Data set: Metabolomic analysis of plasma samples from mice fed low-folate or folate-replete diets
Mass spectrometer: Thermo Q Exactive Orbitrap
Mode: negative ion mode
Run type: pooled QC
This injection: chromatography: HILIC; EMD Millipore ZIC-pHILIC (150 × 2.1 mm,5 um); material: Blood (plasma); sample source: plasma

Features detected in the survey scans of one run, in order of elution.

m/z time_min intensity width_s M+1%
817.401 17.98 3.5e4 18 -
768.740 17.98 2.8e4 12 -
386.882 17.98 2.8e4 24 -
843.388 17.98 2.4e4 8 -
842.726 17.98 2.3e4 10 -
833.726 17.98 1.9e4 7 -
885.699 17.98 1.6e4 10 -
125.900 18.00 1.1e5 12 -
648.121 18.00 3.7e4 18 -
813.734 18.00 3.1e4 22 -
944.694 18.00 2.9e4 14 -
803.743 18.00 2.8e4 8 -
798.733 18.00 2.6e4 5 -
808.731 18.00 2.6e4 10 -
782.080 18.00 2.5e4 16 -
958.681 18.00 2.4e4 23 -
82.030 18.00 1.8e4 114 -
368.385 18.02 9.5e4 23 -
666.283 18.02 8.2e4 20 -
878.216 18.02 6.1e4 20 -
788.741 18.02 5.9e4 24 -
124.972 18.02 4.9e4 12 -
909.039 18.02 4.6e4 14 -
200.958 18.02 3.5e4 25 -
661.451 18.02 2.9e4 16 -
79.865 18.02 2.9e4 11 -
103.414 18.02 2.3e4 10 -
919.700 18.02 2.1e4 7 -
947.686 18.02 2.1e4 22 -
85.752 18.02 2.0e4 13 -
404.873 18.02 1.9e4 17 -
747.746 18.02 1.8e4 5 -
270.929 18.02 1.7e4 12 -
194.083 18.02 1.6e4 93 -
683.444 18.04 1.1e5 19 -
772.250 18.04 8.2e4 18 -
895.708 18.04 6.7e4 12 -
654.789 18.04 4.8e4 12 -
894.706 18.04 4.7e4 22 -
697.109 18.04 4.1e4 8 -
